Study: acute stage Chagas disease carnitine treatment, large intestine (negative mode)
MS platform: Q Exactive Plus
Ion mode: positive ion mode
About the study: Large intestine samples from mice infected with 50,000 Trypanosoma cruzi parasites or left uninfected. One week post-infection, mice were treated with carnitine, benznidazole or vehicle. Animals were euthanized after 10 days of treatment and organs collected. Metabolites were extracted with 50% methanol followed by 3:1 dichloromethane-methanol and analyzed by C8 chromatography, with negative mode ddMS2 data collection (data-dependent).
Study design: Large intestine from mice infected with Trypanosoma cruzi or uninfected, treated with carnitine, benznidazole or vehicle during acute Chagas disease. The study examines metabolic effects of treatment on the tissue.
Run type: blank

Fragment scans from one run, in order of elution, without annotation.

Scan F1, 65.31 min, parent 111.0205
(56.9654 7%)
(60.0450 5%)
(78.9994 14%)
(79.0183 5%)
(88.0046 100%)
(97.0098 21%)
(111.0202 5%)

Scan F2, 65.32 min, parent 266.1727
(56.9653 12%)
(57.0706 4%)
(97.9919 3%)
(134.0324 4%)
(225.0778 3%)
(243.0524 7%)
(243.0898 11%)
(266.1715 100%)

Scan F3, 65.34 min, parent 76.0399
(58.0294 13%)
(58.0658 100%)
(59.0372 81%)
(76.0397 91%)

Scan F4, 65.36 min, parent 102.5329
(56.9654 100%)
(59.0610 9%)
(61.0079 8%)
(70.0131 45%)
(79.0183 47%)
(88.0234 9%)

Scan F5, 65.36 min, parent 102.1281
(56.9654 100%)
(61.0079 8%)
(70.0131 48%)
(79.0183 51%)
(88.0236 8%)
(102.1280 14%)

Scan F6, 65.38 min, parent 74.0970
(56.0501 43%)
(57.0341 16%)
(57.0453 3%)
(74.0969 100%)

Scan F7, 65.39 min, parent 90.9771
(65.0390 24%)
(73.0845 100%)

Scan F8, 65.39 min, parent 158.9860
(56.9654 13%)
(58.9611 47%)
(64.9779 4%)
(76.9284 9%)
(76.9333 52%)
(90.9770 37%)
(94.9438 14%)
(97.9916 58%)
(106.0416 9%)
(115.0470 15%)
(116.0019 40%)
(117.9595 100%)
(117.9974 11%)
(134.0125 13%)
(135.9702 12%)
(136.0081 16%)
(139.0176 12%)
(158.9857 12%)

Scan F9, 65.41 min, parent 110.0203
(69.0453 13%)
(72.9376 4%)
(77.9992 51%)
(87.0044 100%)
(96.0096 4%)
(110.0202 5%)

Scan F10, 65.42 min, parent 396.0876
(62.9823 15%)
(104.0085 14%)
(104.9925 39%)
(132.9875 11%)
(144.0395 8%)
(172.0347 7%)
(216.0237 33%)
(336.0656 100%)
(396.0866 49%)

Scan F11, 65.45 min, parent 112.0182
(69.0452 8%)
(70.0657 3%)
(79.9971 11%)
(88.0046 5%)
(89.0023 100%)
(94.0404 3%)
(95.0243 22%)
(98.0075 21%)
(112.0182 6%)

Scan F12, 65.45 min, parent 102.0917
(56.9655 100%)
(61.0078 8%)
(70.0131 40%)
(79.0183 41%)
(88.0234 7%)
(102.0914 4%)

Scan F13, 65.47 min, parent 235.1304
(56.9654 28%)
(57.0705 7%)
(58.9610 7%)
(64.9779 15%)
(67.0547 6%)
(81.0704 8%)
(90.9769 25%)
(98.9759 7%)
(99.9873 13%)
(119.0856 4%)
(153.0211 4%)
(166.9401 4%)
(171.0327 16%)
(189.0436 26%)
(193.9419 4%)
(207.0548 4%)
(211.9528 6%)
(235.1301 100%)

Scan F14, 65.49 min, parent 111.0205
(56.9655 7%)
(60.0450 6%)
(78.9995 17%)
(79.0184 6%)
(88.0046 100%)
(97.0097 21%)
(111.0204 3%)

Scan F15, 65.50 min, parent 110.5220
(56.9655 8%)
(60.0450 4%)
(69.0453 6%)
(77.9992 26%)
(78.9994 12%)
(79.0183 8%)
(83.0608 5%)
(87.0044 46%)
(88.0046 100%)
(97.0098 20%)

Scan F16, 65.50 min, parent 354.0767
(62.9823 15%)
(72.0813 8%)
(104.0084 6%)
(104.9924 23%)
(132.9871 92%)
(146.0190 14%)
(172.0348 7%)
(216.0237 20%)
(226.0682 11%)
(244.0784 42%)
(336.0657 25%)
(354.0763 100%)

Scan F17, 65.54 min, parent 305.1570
(56.9653 3%)
(62.9821 1%)
(64.9780 13%)
(113.0593 9%)
(114.0627 4%)
(141.8946 1%)
(168.9354 9%)
(236.9210 3%)
(305.1553 100%)

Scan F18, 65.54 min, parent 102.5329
(56.9655 100%)
(58.0658 3%)
(59.0610 8%)
(60.0814 3%)
(61.0076 7%)
(70.0130 31%)
(74.0968 3%)
(79.0182 41%)
(88.0234 8%)

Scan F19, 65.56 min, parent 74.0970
(56.0501 45%)
(57.0341 18%)
(57.0453 4%)
(74.0969 100%)

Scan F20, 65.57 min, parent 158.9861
(56.9654 15%)
(58.9611 52%)
(64.9779 5%)
(76.9285 12%)
(76.9334 56%)
(90.9769 46%)
(94.9438 17%)
(97.9915 76%)
(106.0417 9%)
(115.0468 14%)
(116.0019 48%)
(117.9595 100%)
(117.9975 11%)
(134.0122 16%)
(135.9699 12%)
(136.0079 15%)
(139.0173 12%)
(158.9860 12%)

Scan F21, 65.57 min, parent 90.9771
(58.0398 10%)
(71.0836 19%)
(71.0869 12%)
(73.0847 100%)
(76.9376 10%)

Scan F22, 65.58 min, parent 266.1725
(56.9653 21%)
(98.9754 3%)
(106.9801 2%)
(134.0321 4%)
(225.0421 5%)
(225.0766 3%)
(243.0520 4%)
(243.0900 5%)
(266.1715 100%)

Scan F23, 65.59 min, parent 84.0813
(55.0549 2%)
(56.0501 23%)
(57.0535 1%)
(67.0549 1%)
(82.0655 1%)
(84.0811 100%)

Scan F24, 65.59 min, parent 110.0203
(69.0452 10%)
(72.9374 4%)
(77.9992 51%)
(87.0044 100%)
(90.9481 4%)
(96.0094 4%)
(110.0201 5%)

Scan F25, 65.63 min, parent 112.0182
(69.0453 8%)
(70.0656 5%)
(79.9970 13%)
(88.0045 5%)
(89.0022 100%)
(94.0401 3%)
(95.0242 26%)
(98.0075 23%)
(112.0181 5%)

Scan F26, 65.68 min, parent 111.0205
(56.9655 8%)
(60.0450 4%)
(78.9993 16%)
(79.0181 6%)
(88.0045 100%)
(97.0098 19%)
(111.0204 3%)

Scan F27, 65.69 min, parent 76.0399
(58.0294 12%)
(58.0658 100%)
(59.0372 76%)
(76.0397 88%)

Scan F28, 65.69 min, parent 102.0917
(56.9654 100%)
(58.0656 3%)
(61.0080 7%)
(70.0131 39%)
(79.0183 40%)
(88.0234 6%)
(102.0914 5%)

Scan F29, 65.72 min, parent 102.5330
(56.9654 100%)
(59.0609 9%)
(70.0130 43%)
(79.0183 35%)
(88.0237 7%)

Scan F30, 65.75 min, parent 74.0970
(56.0501 42%)
(57.0341 16%)
(57.0454 3%)
(74.0969 100%)

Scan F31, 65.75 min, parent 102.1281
(56.9655 100%)
(61.0079 9%)
(70.0131 40%)
(79.0183 49%)
(88.0234 7%)
(102.1279 13%)

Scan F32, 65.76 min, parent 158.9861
(56.9654 14%)
(58.9611 49%)
(72.0812 5%)
(76.9285 8%)
(76.9333 52%)
(90.9769 44%)
(94.9437 14%)
(97.9916 69%)
(106.0414 8%)
(115.0471 16%)
(116.0019 42%)
(117.9595 100%)
(117.9975 13%)
(134.0124 19%)
(135.9702 11%)
(136.0081 18%)
(139.0178 13%)
(158.9861 12%)

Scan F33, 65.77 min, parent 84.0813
(55.0549 2%)
(56.0501 23%)
(57.0535 1%)
(67.0548 2%)
(82.0655 1%)
(84.0811 100%)

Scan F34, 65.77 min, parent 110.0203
(69.0452 13%)
(72.9375 3%)
(77.9991 53%)
(87.0043 100%)
(90.9480 4%)
(96.0095 6%)
(110.0201 6%)

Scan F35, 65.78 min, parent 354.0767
(62.9824 13%)
(64.9778 6%)
(104.0085 9%)
(104.9923 23%)
(132.9871 78%)
(146.0186 12%)
(172.0339 6%)
(206.0399 3%)
(216.0243 10%)
(226.0677 10%)
(244.0783 37%)
(336.0654 26%)
(354.0760 100%)

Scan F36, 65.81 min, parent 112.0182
(69.0452 7%)
(70.0657 4%)
(77.0131 3%)
(79.9970 9%)
(84.0811 3%)
(88.0045 6%)
(89.0022 100%)
(95.0242 24%)
(95.0607 3%)
(98.0074 21%)
(101.0119 3%)
(112.0179 8%)

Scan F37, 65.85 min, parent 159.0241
(56.9654 13%)
(58.9611 48%)
(64.9779 4%)
(69.9036 6%)
(76.9284 11%)
(76.9334 52%)
(90.9769 44%)
(94.9437 12%)
(97.9915 63%)
(115.0473 11%)
(116.0019 44%)
(117.9595 100%)
(117.9974 11%)
(134.0123 15%)
(135.9701 9%)
(136.0080 16%)
(139.0177 8%)
(159.0242 5%)

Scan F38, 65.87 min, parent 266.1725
(56.9654 16%)
(57.0704 3%)
(64.9780 5%)
(84.9602 4%)
(130.0033 3%)
(157.0301 3%)
(166.0776 3%)
(199.1871 3%)
(203.8623 3%)
(243.0525 7%)
(243.0901 11%)
(266.1716 100%)

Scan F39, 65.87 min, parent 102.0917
(56.9654 100%)
(61.0078 7%)
(70.0130 40%)
(79.0183 43%)
(88.0234 8%)
(102.0914 4%)

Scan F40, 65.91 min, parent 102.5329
(56.9654 100%)
(59.0610 11%)
(61.0078 3%)
(70.0130 37%)
(74.0967 4%)
(79.0184 37%)
(88.0236 8%)

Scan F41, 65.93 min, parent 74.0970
(56.0501 42%)
(57.0341 17%)
(57.0454 3%)
(74.0969 100%)

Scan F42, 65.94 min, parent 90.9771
(65.0392 19%)
(73.0845 100%)

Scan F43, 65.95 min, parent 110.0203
(69.0452 10%)
(77.9992 50%)
(87.0043 100%)
(110.0200 5%)

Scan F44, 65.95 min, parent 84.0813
(55.0549 2%)
(56.0501 22%)
(57.0535 2%)
(67.0547 2%)
(84.0811 100%)

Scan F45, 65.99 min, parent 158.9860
(56.9654 12%)
(58.9610 45%)
(72.0812 5%)
(76.9284 10%)
(76.9333 53%)
(90.9769 39%)
(94.9438 13%)
(97.9915 59%)
(106.0414 5%)
(115.0473 13%)
(116.0018 41%)
(117.9595 100%)
(117.9973 12%)
(134.0123 15%)
(135.9703 13%)
(136.0079 14%)
(139.0175 10%)
(158.9861 11%)

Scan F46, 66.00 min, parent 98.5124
(56.0501 10%)
(56.9654 100%)
(57.0454 11%)
(58.0294 7%)
(58.0658 3%)
(70.0657 11%)
(81.0453 10%)
(82.0654 7%)

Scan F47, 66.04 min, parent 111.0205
(56.9655 8%)
(60.0450 5%)
(78.9993 15%)
(79.0183 6%)
(88.0046 100%)
(97.0098 18%)
(111.0205 4%)

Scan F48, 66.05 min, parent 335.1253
(56.9655 7%)
(64.9780 8%)
(95.0853 4%)
(119.1487 4%)
(121.9280 5%)
(214.0932 6%)
(266.8989 8%)
(285.8045 4%)
(293.2582 4%)
(335.1230 100%)

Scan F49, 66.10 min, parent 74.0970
(56.0501 42%)
(57.0341 15%)
(57.0453 4%)
(74.0969 100%)

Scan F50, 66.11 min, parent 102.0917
(56.9654 100%)
(61.0078 8%)
(70.0131 39%)
(74.0967 3%)
(79.0183 44%)
(88.0233 6%)
(102.0915 6%)

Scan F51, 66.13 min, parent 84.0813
(55.0549 2%)
(56.0501 23%)
(57.0534 1%)
(67.0548 1%)
(69.8974 1%)
(82.0656 1%)
(84.0811 100%)

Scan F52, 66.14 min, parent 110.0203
(69.0453 10%)
(72.9376 3%)
(77.9992 52%)
(87.0044 100%)
(90.9479 3%)
(96.0095 3%)
(110.0199 5%)

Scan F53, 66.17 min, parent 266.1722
(56.9653 12%)
(59.0613 2%)
(84.0957 3%)
(85.0788 2%)
(95.8962 3%)
(104.0416 2%)
(136.0618 3%)
(209.1075 2%)
(225.0784 3%)
(233.7580 2%)
(243.0519 4%)
(243.0896 6%)
(266.1715 100%)

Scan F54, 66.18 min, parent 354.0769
(62.9824 14%)
(64.9779 4%)
(104.0086 6%)
(104.9928 16%)
(132.9871 89%)
(144.0396 4%)
(146.0188 10%)
(172.0338 3%)
(216.0237 13%)
(226.0679 11%)
(244.0782 40%)
(336.0657 27%)
(354.0758 100%)

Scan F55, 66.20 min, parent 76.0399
(58.0294 12%)
(58.0657 100%)
(59.0372 80%)
(76.0397 89%)

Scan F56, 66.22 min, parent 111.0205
(56.9654 8%)
(60.0450 7%)
(78.9993 13%)
(79.0183 5%)
(83.0607 3%)
(88.0046 100%)
(97.0097 18%)
(111.0202 4%)

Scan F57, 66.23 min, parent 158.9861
(56.9654 13%)
(58.9610 52%)
(76.9285 8%)
(76.9333 55%)
(90.9769 57%)
(94.9438 12%)
(97.9915 70%)
(106.0418 5%)
(115.0469 16%)
(116.0019 50%)
(116.0489 5%)
(117.9595 100%)
(117.9974 15%)
(134.0121 16%)
(135.9702 11%)
(136.0078 20%)
(139.0178 12%)
(158.9861 13%)

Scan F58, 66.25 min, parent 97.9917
(56.9654 100%)
(70.0656 5%)

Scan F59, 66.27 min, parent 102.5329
(56.9654 100%)
(59.0610 7%)
(61.0078 8%)
(70.0131 30%)
(79.0183 34%)
(88.0237 5%)

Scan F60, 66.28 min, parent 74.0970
(56.0501 41%)
(57.0341 15%)
(57.0454 4%)
(74.0969 100%)

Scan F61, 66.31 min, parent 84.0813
(55.0549 2%)
(56.0501 24%)
(57.0534 1%)
(67.0547 2%)
(84.0811 100%)

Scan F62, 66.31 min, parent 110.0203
(69.0452 9%)
(72.9375 4%)
(77.9991 54%)
(87.0043 100%)
(90.9479 3%)
(96.0095 3%)
(110.0200 4%)

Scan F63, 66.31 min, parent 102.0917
(56.9654 100%)
(61.0079 9%)
(70.0130 43%)
(79.0183 42%)
(88.0233 7%)
(102.0914 4%)

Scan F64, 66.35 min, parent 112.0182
(56.9654 4%)
(69.0452 10%)
(70.0656 6%)
(79.9970 13%)
(84.0811 3%)
(88.0046 4%)
(89.0022 100%)
(94.0403 3%)
(95.0242 25%)
(95.0607 3%)
(98.0075 23%)
(112.0183 6%)

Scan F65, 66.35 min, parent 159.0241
(56.9655 14%)
(58.9611 51%)
(76.9284 11%)
(76.9333 50%)
(90.9769 40%)
(94.9439 12%)
(97.9915 69%)
(106.0413 5%)
(115.0469 11%)
(116.0019 49%)
(117.9596 100%)
(117.9976 13%)
(134.0123 20%)
(135.9704 9%)
(136.0079 18%)
(139.0176 12%)
(157.0285 5%)
(159.0240 4%)

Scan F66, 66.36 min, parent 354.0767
(62.9822 10%)
(64.9779 4%)
(70.9432 5%)
(88.9979 3%)
(104.0084 9%)
(104.9925 19%)
(132.9871 86%)
(146.0189 10%)
(172.0344 4%)
(206.0394 4%)
(216.0234 14%)
(226.0679 7%)
(244.0783 33%)
(336.0655 25%)
(354.0761 100%)

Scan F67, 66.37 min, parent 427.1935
(64.9780 3%)
(91.9317 3%)
(154.8193 3%)
(195.0626 6%)
(213.0733 11%)
(237.1085 15%)
(279.7314 3%)
(299.1098 6%)
(323.1452 13%)
(343.8137 3%)
(385.1447 4%)
(427.1917 100%)

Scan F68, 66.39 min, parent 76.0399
(58.0294 15%)
(58.0658 100%)
(59.0372 98%)
(76.0397 90%)

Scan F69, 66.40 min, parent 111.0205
(56.9655 9%)
(60.0449 5%)
(78.9994 15%)
(79.0182 5%)
(88.0045 100%)
(97.0097 15%)
(111.0203 3%)

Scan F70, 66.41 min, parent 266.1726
(56.9654 12%)
(64.9778 5%)
(73.0071 3%)
(134.0321 3%)
(196.9724 3%)
(199.0654 3%)
(243.0891 6%)
(266.1712 100%)

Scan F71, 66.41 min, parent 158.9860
(56.9654 16%)
(58.9611 53%)
(72.0812 5%)
(76.9285 12%)
(76.9334 53%)
(90.9769 43%)
(94.9438 13%)
(97.9916 69%)
(106.0413 8%)
(115.0467 19%)
(116.0019 44%)
(117.9595 100%)
(117.9976 14%)
(134.0123 18%)
(135.9702 14%)
(136.0078 16%)
(139.0174 9%)
(158.9858 12%)

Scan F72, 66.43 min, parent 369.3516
(67.0547 9%)
(69.0704 18%)
(81.0703 51%)
(83.0858 19%)
(93.0700 18%)
(95.0856 34%)
(97.1015 15%)
(105.0701 23%)
(107.0857 28%)
(109.1011 32%)
(119.0854 23%)
(121.1014 9%)
(135.1169 30%)
(147.1166 48%)
(149.1321 16%)
(161.1318 30%)
(301.2115 18%)
(369.3493 100%)

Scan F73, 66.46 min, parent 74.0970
(56.0501 42%)
(57.0341 15%)
(57.0454 3%)
(74.0969 100%)

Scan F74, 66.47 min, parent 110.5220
(56.9654 8%)
(60.0450 4%)
(69.0453 7%)
(77.9992 23%)
(78.9993 13%)
(79.0182 8%)
(83.0607 4%)
(87.0043 44%)
(88.0045 100%)
(97.0097 19%)
